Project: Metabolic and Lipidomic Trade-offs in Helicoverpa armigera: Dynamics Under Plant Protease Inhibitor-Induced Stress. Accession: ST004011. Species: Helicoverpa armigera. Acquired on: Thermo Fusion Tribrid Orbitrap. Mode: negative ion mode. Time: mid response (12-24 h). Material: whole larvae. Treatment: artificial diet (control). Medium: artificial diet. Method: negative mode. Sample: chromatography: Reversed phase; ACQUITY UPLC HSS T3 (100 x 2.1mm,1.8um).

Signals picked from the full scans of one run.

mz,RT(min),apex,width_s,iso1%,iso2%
1101.4761,1.77,8.5e3,19,-,-
424.2473,1.80,4.4e4,21,24,-
645.3054,1.80,3.7e4,19,-,-
378.1508,1.80,2.8e4,14,-,-
544.2564,1.80,2.6e4,23,-,-
474.2922,1.80,2.4e4,16,-,-
384.2761,1.80,2.1e4,9,-,-
1042.5490,1.80,1.6e4,14,-,-
812.5080,1.80,1.6e4,11,-,-
725.3173,1.80,1.6e4,18,-,-
880.5480,1.80,1.5e4,12,-,-
760.2619,1.80,1.3e4,19,-,-
717.4525,1.80,1.2e4,9,-,-
400.2709,1.80,1.1e4,11,-,-
373.2129,1.80,9.9e3,9,-,-
572.2300,1.80,9.8e3,16,-,-
362.8757,1.80,9.2e3,30,-,-
614.2887,1.80,9.1e3,18,-,-
656.2308,1.80,9.0e3,25,-,-
824.1575,1.80,8.4e3,28,-,-
626.2125,1.83,4.3e4,25,-,-
378.2503,1.83,1.7e4,12,-,-
808.1843,1.83,1.6e4,28,40,-
667.4372,1.83,9.7e3,7,-,-
550.3161,1.86,7.5e4,16,28,-
534.2846,1.86,6.4e4,16,29,-
483.3333,1.86,4.6e4,19,30,-
524.2994,1.86,4.3e4,16,26,-
397.2270,1.86,4.3e4,14,25,-
462.2634,1.86,4.0e4,14,-,-
672.2092,1.86,3.9e4,25,-,-
473.2655,1.86,3.7e4,16,-,-
441.2533,1.86,2.9e4,12,25,-
766.2788,1.86,2.8e4,25,28,-
740.1970,1.86,2.3e4,28,36,-
451.2297,1.86,2.3e4,14,-,-
270.2079,1.86,2.1e4,14,-,-
762.1878,1.86,1.8e4,30,-,-
541.2516,1.86,1.5e4,14,-,-
736.1850,1.86,1.2e4,30,-,-
